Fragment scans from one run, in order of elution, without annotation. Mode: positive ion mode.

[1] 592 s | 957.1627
87.0446 ... 462
99.0786 ... 145
203.1270 ... 184
233.1715 ... 129
287.1829 ... 102
505.3354 ... 179
563.3896 ... 145
621.4207 ... 172
679.4561 ... 133
737.5103 ... 146
912.6187 ... 114
936.6351 ... 499
937.1364 ... 520
937.6453 ... 330
938.1452 ... 193
954.6927 ... 100
955.1749 ... 104
957.1638 ... 1000

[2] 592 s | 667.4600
117.0903 ... 131
133.0193 ... 62
214.1495 ... 46
233.1733 ... 81
259.8595 ... 56
311.3011 ... 117
365.1474 ... 77
380.2458 ... 49
499.3789 ... 83
566.0285 ... 50
648.4520 ... 55
664.3461 ... 51
664.4313 ... 56
664.6036 ... 49
665.4509 ... 66
665.6273 ... 64
665.8113 ... 68
667.4586 ... 1000

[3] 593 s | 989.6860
87.0441 ... 60
117.0926 ... 117
186.1201 ... 48
337.0579 ... 47
563.3723 ... 50
737.4976 ... 51
902.0992 ... 61
938.6394 ... 61
960.6540 ... 74
961.1660 ... 84
969.6730 ... 68
985.6487 ... 59
986.2254 ... 54
986.6923 ... 50
987.1755 ... 87
987.2077 ... 75
987.7256 ... 122
989.6856 ... 1000

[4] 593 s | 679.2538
142.9386 ... 89
337.1030 ... 453
338.1077 ... 90
365.1353 ... 1000
366.1371 ... 181
511.2814 ... 59
631.4115 ... 53
675.4632 ... 33
675.9464 ... 51
676.1271 ... 32
676.4582 ... 31
677.4066 ... 299
677.4932 ... 53

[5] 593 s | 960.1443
87.0433 ... 34
175.1363 ... 18
244.1609 ... 19
621.4243 ... 20
737.5020 ... 22
795.5527 ... 20
936.6318 ... 47
937.1375 ... 62
937.6349 ... 40
938.1479 ... 22
956.1837 ... 23
956.7070 ... 20
957.1663 ... 221
957.6658 ... 262
958.1768 ... 258
958.3121 ... 21
958.3533 ... 19
960.1430 ... 1000

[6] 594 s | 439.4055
87.0447 ... 19
165.1353 ... 20
171.1476 ... 33
200.1471 ... 19
203.1274 ... 18
233.0781 ... 19
272.9672 ... 25
312.9641 ... 23
328.2871 ... 19
332.0714 ... 30
337.1235 ... 41
373.8928 ... 28
383.1884 ... 19
383.2320 ... 19
405.9318 ... 36
422.3760 ... 47
437.2408 ... 130
439.4028 ... 1000

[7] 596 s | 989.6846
81.0288 ... 19
117.0897 ... 51
175.1283 ... 27
447.2922 ... 30
487.3319 ... 18
563.3707 ... 22
621.4210 ... 18
795.5549 ... 17
902.0959 ... 17
966.1763 ... 22
985.7091 ... 21
985.7695 ... 22
986.1929 ... 70
986.6423 ... 23
986.6906 ... 47
987.2100 ... 199
987.7106 ... 207
989.6873 ... 1000

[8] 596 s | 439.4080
107.9631 ... 25
133.9724 ... 28
190.8728 ... 29
221.1346 ... 27
245.2203 ... 27
311.1396 ... 25
327.2242 ... 33
327.2723 ... 25
338.1108 ... 24
345.3626 ... 30
375.9151 ... 25
390.7667 ... 25
397.0284 ... 24
398.9738 ... 24
417.0164 ... 25
437.2343 ... 122
437.2744 ... 57
439.4040 ... 1000

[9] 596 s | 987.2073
87.0435 ... 354
99.0831 ... 318
115.0743 ... 203
117.0892 ... 164
159.1294 ... 158
176.1312 ... 164
273.1875 ... 238
337.1043 ... 357
447.2793 ... 170
679.4438 ... 158
737.4928 ... 238
853.5956 ... 196
854.5713 ... 228
901.6572 ... 154
902.6011 ... 167
911.6254 ... 260
984.7316 ... 286
987.2135 ... 1000

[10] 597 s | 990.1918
117.0902 ... 27
445.2787 ... 15
621.4260 ... 19
679.4531 ... 16
737.4998 ... 32
853.5916 ... 23
959.6359 ... 20
965.6494 ... 16
986.1918 ... 54
986.6954 ... 73
987.0951 ... 16
987.2089 ... 217
987.7158 ... 177
988.2114 ... 113
988.3021 ... 21
988.5645 ... 23
988.6794 ... 212
990.1887 ... 1000

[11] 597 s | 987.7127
117.0890 ... 170
175.1346 ... 333
233.1742 ... 267
273.1793 ... 158
337.1100 ... 178
505.3322 ... 138
506.3370 ... 133
561.3732 ... 119
680.4714 ... 136
737.5063 ... 165
738.5134 ... 170
853.6013 ... 170
911.6405 ... 126
930.6979 ... 121
985.2121 ... 151
985.7299 ... 158
986.1995 ... 205
987.7134 ... 1000

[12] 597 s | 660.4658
115.0736 ... 264
117.0920 ... 1000
157.1264 ... 192
175.1332 ... 201
186.1295 ... 258
228.8251 ... 213
267.1820 ... 328
273.1785 ... 213
306.8883 ... 192
331.2090 ... 228
379.2417 ... 201
409.2705 ... 231
495.3276 ... 328
496.3292 ... 252
563.3813 ... 216
657.4299 ... 280
658.0941 ... 213
658.1346 ... 219

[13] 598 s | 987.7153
87.0449 ... 115
117.0907 ... 175
175.1344 ... 76
233.1771 ... 101
505.3343 ... 118
563.3851 ... 99
621.4224 ... 156
679.4595 ... 107
795.5431 ... 78
853.5943 ... 112
911.6211 ... 104
965.6738 ... 110
984.7145 ... 110
985.2192 ... 114
985.2495 ... 109
985.7401 ... 119
986.1899 ... 392
987.7084 ... 1000

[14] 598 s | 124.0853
82.0645 ... 22
84.0422 ... 17
124.0867 ... 1000

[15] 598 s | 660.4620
81.0317 ... 263
87.0443 ... 405
117.0920 ... 1000
175.1338 ... 344
186.1263 ... 311
215.1466 ... 385
228.8215 ... 327
233.1735 ... 233
247.8322 ... 276
248.1653 ... 228
286.8585 ... 405
306.2033 ... 603
331.2103 ... 408
389.2549 ... 504
467.3051 ... 258
621.4184 ... 256
657.4360 ... 618
657.7759 ... 410

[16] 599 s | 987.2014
81.0320 ... 164
87.0443 ... 347
117.0912 ... 160
175.1304 ... 173
213.1086 ... 143
505.3454 ... 358
563.3716 ... 234
679.4551 ... 267
680.4650 ... 158
737.5052 ... 250
795.5405 ... 206
796.5530 ... 282
853.5870 ... 177
854.5806 ... 206
966.6533 ... 200
984.7212 ... 177
985.2463 ... 160
987.2150 ... 1000

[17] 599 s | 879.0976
99.0804 ... 63
101.0947 ... 68
157.1216 ... 100
255.1549 ... 102
337.1014 ... 90
768.4323 ... 62
827.0979 ... 68
855.5815 ... 97
856.0908 ... 184
856.5925 ... 127
875.2675 ... 105
875.7015 ... 64
876.1246 ... 317
876.5514 ... 76
876.6227 ... 235
877.0533 ... 76
877.1233 ... 177
879.0966 ... 1000

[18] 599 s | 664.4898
87.0432 ... 446
99.0791 ... 745
117.0916 ... 1000
175.1302 ... 452
215.1455 ... 448
233.1732 ... 427
267.1745 ... 501
286.8594 ... 623
305.8701 ... 539
363.9149 ... 464
389.2542 ... 763
409.2590 ... 464
438.2874 ... 464
467.3062 ... 448
505.3387 ... 551
563.3775 ... 477
621.4184 ... 499
661.4542 ... 393

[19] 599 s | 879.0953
87.0433 ... 43
99.0795 ... 47
117.0918 ... 40
337.1080 ... 34
371.2398 ... 43
552.4209 ... 36
561.3571 ... 33
795.5248 ... 31
856.0905 ... 46
856.6127 ... 51
874.5925 ... 49
875.6387 ... 63
876.1258 ... 236
876.6235 ... 331
876.9703 ... 38
877.1258 ... 178
877.2975 ... 42
879.1013 ... 1000

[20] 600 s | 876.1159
81.0309 ... 248
99.0808 ... 274
157.1204 ... 274
175.1399 ... 159
337.1064 ... 283
400.1020 ... 139
447.2929 ... 186
505.3453 ... 153
728.9988 ... 177
737.5151 ... 201
855.6052 ... 162
872.5769 ... 1000
873.0781 ... 891
873.5276 ... 209
873.6069 ... 932
874.0964 ... 604
874.6137 ... 307
876.1158 ... 478

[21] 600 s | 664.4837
81.0302 ... 546
87.0427 ... 910
117.0906 ... 858
175.1324 ... 534
186.1225 ... 817
215.1432 ... 428
247.8276 ... 714
267.1761 ... 1000
302.2080 ... 501
325.2195 ... 531
380.2433 ... 460
389.2519 ... 473
447.2865 ... 518
466.3047 ... 498
467.3058 ... 383
496.3322 ... 431
505.3336 ... 508
621.4119 ... 771

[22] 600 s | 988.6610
87.0430 ... 73
115.0741 ... 34
117.0908 ... 52
175.1317 ... 53
563.3760 ... 32
621.4220 ... 38
679.4587 ... 44
737.4971 ... 37
795.5342 ... 38
965.6649 ... 60
966.1521 ... 57
966.6620 ... 33
984.2361 ... 31
984.7114 ... 32
985.7336 ... 38
986.1860 ... 277
986.6891 ... 258
988.6599 ... 1000

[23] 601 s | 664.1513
81.0317 ... 712
87.0434 ... 1000
117.0916 ... 734
186.1240 ... 646
215.1439 ... 928
233.1742 ... 474
247.8250 ... 690
267.1790 ... 560
305.8713 ... 623
331.2091 ... 496
389.2563 ... 479
438.7876 ... 587
447.2902 ... 596
467.3066 ... 560
496.3310 ... 601
505.3334 ... 690
563.3714 ... 707
621.4172 ... 828

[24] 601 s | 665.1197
87.0437 ... 654
99.0802 ... 583
117.0907 ... 1000
175.1316 ... 631
186.1265 ... 436
215.1455 ... 369
244.1664 ... 587
247.8335 ... 558
267.1786 ... 373
273.1880 ... 384
305.8704 ... 528
325.2149 ... 392
380.2462 ... 392
389.2518 ... 365
409.2664 ... 507
505.3334 ... 501
621.4220 ... 461
663.4656 ... 497

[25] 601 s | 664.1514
87.0437 ... 835
99.0797 ... 552
117.0912 ... 1000
157.1221 ... 430
175.1352 ... 767
186.1247 ... 793
215.1467 ... 472
233.1746 ... 549
247.8276 ... 422
273.1878 ... 408
302.2116 ... 427
325.2200 ... 408
438.7946 ... 464
447.2901 ... 963
496.3274 ... 411
505.3338 ... 568
563.3755 ... 637
621.4152 ... 446

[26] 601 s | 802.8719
81.0332 ... 88
87.0428 ... 207
99.0798 ... 145
117.0777 ... 85
203.1266 ... 109
247.8318 ... 109
667.1240 ... 122
669.4539 ... 94
787.2000 ... 94
798.8809 ... 103
799.5721 ... 111
799.7079 ... 90
799.8847 ... 111
800.5449 ... 408
800.8825 ... 391
801.2183 ... 237
801.3259 ... 111
802.8731 ... 1000

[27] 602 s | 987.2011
87.0439 ... 467
117.0885 ... 119
447.2903 ... 130
563.3768 ... 138
621.4188 ... 309
679.4528 ... 200
737.5073 ... 351
795.5409 ... 160
853.5867 ... 134
854.6019 ... 131
911.6251 ... 151
965.6543 ... 321
966.1559 ... 273
967.1694 ... 150
984.2165 ... 165
984.7317 ... 132
985.2310 ... 163
987.1983 ... 1000

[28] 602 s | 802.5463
87.0443 ... 82
293.1982 ... 75
417.2608 ... 63
487.3232 ... 75
597.3836 ... 65
778.8158 ... 65
795.9030 ... 51
798.8981 ... 94
799.2402 ... 132
799.4680 ... 59
799.5247 ... 53
799.5673 ... 106
800.4365 ... 54
800.5206 ... 62
800.5647 ... 138
800.8831 ... 322
800.9893 ... 74
802.5391 ... 1000

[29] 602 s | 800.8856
87.0426 ... 1000
117.0889 ... 588
157.9249 ... 286
276.8424 ... 277
320.2329 ... 303
325.2024 ... 303
337.1108 ... 403
399.2386 ... 311
417.2412 ... 479
649.4070 ... 420
649.4449 ... 294
695.4614 ... 303
768.1911 ... 370
797.6249 ... 353
798.5906 ... 454
798.7524 ... 328
799.0261 ... 311
799.2388 ... 487

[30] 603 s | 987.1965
87.0434 ... 231
117.0902 ... 100
447.2981 ... 62
505.3383 ... 87
563.3820 ... 86
621.4127 ... 105
622.4244 ... 66
679.4602 ... 96
737.4932 ... 76
795.5409 ... 97
853.5886 ... 84
965.6625 ... 137
966.1683 ... 150
966.6605 ... 113
983.7045 ... 97
984.7219 ... 92
985.2308 ... 118
987.2030 ... 1000

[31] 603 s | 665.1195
87.0435 ... 737
99.0791 ... 638
117.0905 ... 808
175.1335 ... 688
186.1254 ... 605
233.1766 ... 704
244.1691 ... 644
247.8310 ... 493
267.1756 ... 756
305.8743 ... 1000
306.2056 ... 496
325.2187 ... 573
389.2535 ... 891
447.2939 ... 608
505.3324 ... 595
563.3776 ... 652
622.4221 ... 504
665.1226 ... 737

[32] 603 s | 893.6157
87.0441 ... 108
99.0808 ... 108
159.1345 ... 89
222.9754 ... 96
233.1292 ... 81
331.2336 ... 84
369.8030 ... 89
393.1227 ... 81
417.1929 ... 81
422.2713 ... 86
510.2670 ... 89
666.7693 ... 84
667.8181 ... 89
841.5697 ... 189
841.9119 ... 139
891.1440 ... 134
891.6449 ... 136
893.6221 ... 1000

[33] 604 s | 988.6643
87.0433 ... 69
447.2934 ... 36
505.3334 ... 34
563.3868 ... 26
621.4249 ... 33
679.4606 ... 30
737.5052 ... 25
795.5549 ... 49
853.5904 ... 35
911.6312 ... 39
965.6609 ... 71
966.1602 ... 76
969.6667 ... 29
984.7182 ... 35
985.7249 ... 30
986.1811 ... 181
986.6883 ... 280
988.6624 ... 1000

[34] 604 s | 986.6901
81.0311 ... 149
87.0434 ... 554
117.0890 ... 167
203.1299 ... 171
389.2540 ... 163
447.2954 ... 162
505.3420 ... 202
621.4174 ... 189
679.4603 ... 154
737.5106 ... 314
795.5461 ... 237
853.5806 ... 240
965.6550 ... 331
966.1596 ... 290
966.6663 ... 248
983.7172 ... 142
984.7133 ... 219
986.6830 ... 1000

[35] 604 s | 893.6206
99.0798 ... 79
157.1214 ... 90
177.1256 ... 117
215.1505 ... 119
247.1168 ... 69
306.2021 ... 74
467.3104 ... 123
668.1408 ... 72
841.9254 ... 96
842.2579 ... 119
842.5506 ... 70
842.9109 ... 85
843.2776 ... 70
873.0906 ... 85
891.1566 ... 211
891.6544 ... 96
891.6947 ... 105
893.6236 ... 1000

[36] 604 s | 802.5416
87.0437 ... 263
101.0978 ... 82
117.0930 ... 131
145.0801 ... 94
159.1431 ... 86
200.1167 ... 118
337.1063 ... 78
341.1929 ... 92
591.3682 ... 88
676.4440 ... 120
708.4778 ... 125
787.5334 ... 80
799.5662 ... 137
800.0154 ... 84
800.2337 ... 84
800.5517 ... 565
800.8893 ... 543
802.5420 ... 1000

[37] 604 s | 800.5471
87.0438 ... 822
88.0491 ... 745
90.9740 ... 656
102.1006 ... 522
235.1551 ... 556
257.1605 ... 389
337.1089 ... 800
365.7312 ... 389
671.3060 ... 411
754.8417 ... 556
765.4890 ... 400
767.5361 ... 478
770.5723 ... 467
787.2033 ... 544
796.5269 ... 478
797.6045 ... 1000
798.6152 ... 633
798.8962 ... 922

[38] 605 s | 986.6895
87.0441 ... 511
115.0748 ... 173
203.1277 ... 234
389.2728 ... 165
447.2903 ... 292
505.3242 ... 195
563.3677 ... 335
679.4630 ... 262
737.5049 ... 160
738.5065 ... 204
853.5791 ... 249
965.6575 ... 400
966.1622 ... 379
966.6593 ... 290
983.6445 ... 158
984.2328 ... 180
984.7300 ... 268
986.6843 ... 1000

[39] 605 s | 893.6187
117.0945 ... 77
157.1229 ... 122
203.1345 ... 90
273.1867 ... 95
337.1031 ... 203
461.3707 ... 66
505.3423 ... 77
579.3978 ... 75
641.4418 ... 70
641.9304 ... 70
724.5085 ... 66
783.8818 ... 70
841.5964 ... 66
841.9127 ... 179
842.2394 ... 99
891.1409 ... 281
891.6364 ... 194
893.6199 ... 1000

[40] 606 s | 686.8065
81.0312 ... 137
87.0457 ... 140
157.1236 ... 102
226.9559 ... 142
286.1858 ... 121
331.2336 ... 116
337.1051 ... 204
447.3046 ... 124
553.3552 ... 126
643.4371 ... 132
667.4646 ... 239
667.7981 ... 234
668.4832 ... 188
683.4285 ... 137
683.5991 ... 110
684.3513 ... 134
684.4501 ... 175
686.7975 ... 1000

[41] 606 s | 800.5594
117.0885 ... 466
145.0846 ... 456
157.1247 ... 631
164.9220 ... 379
200.1199 ... 544
287.1818 ... 544
291.2217 ... 525
417.2216 ... 340
461.3235 ... 369
667.4432 ... 340
734.0048 ... 350
739.1265 ... 369
795.5462 ... 408
796.5592 ... 728
796.9872 ... 388
798.2417 ... 388
798.9167 ... 893
800.5502 ... 1000

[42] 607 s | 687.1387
117.0909 ... 165
175.1346 ... 65
247.8256 ... 90
264.1853 ... 62
651.4329 ... 65
659.7551 ... 75
667.4575 ... 231
667.7978 ... 120
679.4677 ... 132
683.0560 ... 99
683.6278 ... 65
684.4700 ... 95
684.5508 ... 71
684.8108 ... 109
685.1612 ... 67
685.4377 ... 818
685.5543 ... 65
687.1401 ... 1000

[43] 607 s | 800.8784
87.0418 ... 218
117.0923 ... 331
158.9672 ... 163
195.1468 ... 179
203.1262 ... 163
261.1707 ... 160
296.1854 ... 218
302.2035 ... 202
337.1097 ... 187
343.9117 ... 175
346.1709 ... 148
365.2199 ... 171
690.4642 ... 148
699.6746 ... 152
787.1988 ... 280
798.9105 ... 269
799.2253 ... 288
800.8854 ... 1000

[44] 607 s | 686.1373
117.0889 ... 256
139.0741 ... 196
200.1209 ... 196
233.1701 ... 205
273.1902 ... 219
302.2072 ... 196
325.2201 ... 397
365.1449 ... 178
430.2989 ... 183
438.7889 ... 224
467.3038 ... 278
667.7888 ... 370
679.4815 ... 215
682.6122 ... 315
683.4368 ... 201
683.6165 ... 333
684.4942 ... 561
686.1298 ... 1000

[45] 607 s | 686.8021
87.0442 ... 58
101.1004 ... 52
117.0898 ... 69
175.1324 ... 109
215.1492 ... 68
247.8235 ... 48
267.1684 ... 62
286.8593 ... 50
466.3111 ... 50
667.4532 ... 82
667.7399 ... 49
667.7838 ... 158
683.6060 ... 59
684.4621 ... 95
684.6306 ... 76
684.7660 ... 54
685.1498 ... 76
686.8033 ... 1000

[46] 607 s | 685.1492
117.0921 ... 745
133.0914 ... 436
157.1221 ... 468
175.1297 ... 458
176.1396 ... 458
244.1625 ... 649
267.1700 ... 468
291.2146 ... 596
360.2102 ... 447
366.1407 ... 617
429.3030 ... 447
515.2978 ... 436
535.2838 ... 458
643.4373 ... 458
647.3908 ... 521
682.6010 ... 681
683.6143 ... 660
685.1591 ... 1000

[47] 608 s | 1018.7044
87.0436 ... 179
365.1310 ... 155
389.2470 ... 89
621.4163 ... 91
700.9749 ... 76
966.1517 ... 91
989.1530 ... 126
989.6683 ... 139
990.1697 ... 72
990.6920 ... 115
995.1747 ... 74
1014.7102 ... 74
1015.7264 ... 146
1016.2159 ... 152
1016.2502 ... 166
1016.7416 ... 166
1017.0831 ... 76
1018.6993 ... 1000

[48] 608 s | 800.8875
87.0440 ... 669
117.0919 ... 186
186.1200 ... 240
244.1756 ... 161
258.1608 ... 264
336.7286 ... 178
362.8730 ... 198
394.2375 ... 182
443.2777 ... 182
486.2690 ... 161
509.3132 ... 157
530.8496 ... 169
759.5445 ... 219
785.5104 ... 178
797.5956 ... 165
798.5873 ... 182
799.2462 ... 401
800.8885 ... 1000

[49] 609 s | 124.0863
123.0911 ... 401
123.9618 ... 14
124.0384 ... 46
124.0873 ... 1000

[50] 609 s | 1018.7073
87.0428 ... 81
203.1296 ... 69
588.9460 ... 81
805.0054 ... 55
853.5715 ... 105
879.6327 ... 71
989.1757 ... 80
989.6712 ... 107
990.1785 ... 66
1014.9848 ... 67
1015.2109 ... 100
1015.7117 ... 182
1016.0116 ... 77
1016.2051 ... 132
1016.3962 ... 99
1016.7283 ... 165
1017.0616 ... 61
1018.7042 ... 1000

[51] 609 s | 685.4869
99.0820 ... 660
115.0733 ... 787
117.0868 ... 840
215.1417 ... 713
255.1579 ... 1000
267.1683 ... 564
441.3059 ... 511
448.3031 ... 522
467.3090 ... 585
472.3081 ... 543
505.3312 ... 713
541.2054 ... 511
563.3663 ... 532
621.4094 ... 638
679.4747 ... 660
680.1616 ... 638
682.6152 ... 968
683.4470 ... 713

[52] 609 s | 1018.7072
87.0436 ... 49
88.0468 ... 32
337.1072 ... 87
603.4272 ... 33
679.4574 ... 32
854.6149 ... 47
894.9250 ... 35
905.4915 ... 31
932.1295 ... 44
968.6687 ... 31
989.6564 ... 41
990.1767 ... 36
994.6703 ... 34
1015.2292 ... 48
1015.7118 ... 136
1016.2180 ... 139
1016.7257 ... 114
1018.7053 ... 1000

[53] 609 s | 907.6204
101.0970 ... 122
115.0726 ... 131
157.1214 ... 108
262.2051 ... 126
337.1069 ... 97
389.2901 ... 133
738.5206 ... 95
739.5842 ... 90
884.6064 ... 124
885.1172 ... 200
903.1393 ... 164
903.6433 ... 137
904.1185 ... 153
904.2611 ... 110
904.6064 ... 90
905.1221 ... 167
905.6422 ... 378
907.6190 ... 1000

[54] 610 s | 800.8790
87.0433 ... 540
99.0810 ... 145
175.1332 ... 166
183.1033 ... 119
190.8962 ... 142
197.1223 ... 119
200.1192 ... 122
341.1968 ... 157
357.7736 ... 116
497.3032 ... 110
509.3223 ... 128
591.1908 ... 134
762.0228 ... 136
796.5488 ... 131
797.9670 ... 125
798.0370 ... 119
799.2520 ... 237
800.8873 ... 1000

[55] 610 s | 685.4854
81.0324 ... 527
101.0938 ... 346
117.0924 ... 1000
186.1248 ... 722
214.1312 ... 370
247.8285 ... 376
255.1626 ... 618
302.2079 ... 352
302.7035 ... 624
305.8677 ... 430
367.1420 ... 358
505.3259 ... 388
621.4176 ... 364
661.4604 ... 467
679.4666 ... 479
679.8045 ... 479
682.6223 ... 346
683.4335 ... 473

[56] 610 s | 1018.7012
81.0308 ... 55
87.0447 ... 47
164.9161 ... 39
175.1284 ... 66
365.1418 ... 32
448.3095 ... 32
823.5378 ... 34
988.6789 ... 33
994.6753 ... 40
995.2065 ... 35
995.6761 ... 65
1011.5018 ... 33
1015.2110 ... 153
1015.3652 ... 52
1015.7126 ... 129
1016.2162 ... 218
1016.7338 ... 232
1018.7059 ... 1000

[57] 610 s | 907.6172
87.0435 ... 156
157.1230 ... 115
164.9210 ... 51
389.2772 ... 64
612.4322 ... 55
739.5777 ... 51
811.0703 ... 57
884.6295 ... 53
885.1053 ... 82
886.1118 ... 64
903.1199 ... 119
903.5699 ... 52
903.6436 ... 127
904.1185 ... 71
904.6406 ... 52
905.1447 ... 189
905.6426 ... 434
907.6200 ... 1000

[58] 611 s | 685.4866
81.0299 ... 407
87.0447 ... 759
99.0800 ... 614
117.0904 ... 1000
175.1333 ... 477
186.1248 ... 427
229.1403 ... 336
233.1723 ... 514
244.1654 ... 444
273.1830 ... 452
331.2092 ... 353
408.2600 ... 398
409.2641 ... 415
447.3004 ... 577
679.4666 ... 626
682.6144 ... 386
683.4804 ... 349
683.6201 ... 465

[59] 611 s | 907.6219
157.1212 ... 116
185.1167 ... 71
365.1475 ... 86
409.2652 ... 69
508.6096 ... 95
525.3416 ... 148
554.3740 ... 119
831.6976 ... 76
863.5687 ... 78
884.6115 ... 147
885.1351 ... 83
903.1110 ... 91
903.6339 ... 103
904.1126 ... 66
904.6210 ... 140
905.1400 ... 266
905.6442 ... 459
907.6131 ... 1000

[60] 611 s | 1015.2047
87.0443 ... 834
117.0925 ... 752
215.1474 ... 346
221.1011 ... 346
429.2847 ... 451
573.3618 ... 436
621.4006 ... 436
679.4682 ... 368
795.5440 ... 331
921.8342 ... 346
939.6245 ... 383
970.1521 ... 361
994.6590 ... 338
994.7095 ... 601
995.1814 ... 932
1012.7204 ... 451
1013.2327 ... 519
1015.2021 ... 1000

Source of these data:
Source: Homo sapiens
Mass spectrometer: maXis
Study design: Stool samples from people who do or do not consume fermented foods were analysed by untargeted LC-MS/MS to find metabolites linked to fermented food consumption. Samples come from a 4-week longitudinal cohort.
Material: feces
Dataset: Danone fermentation study
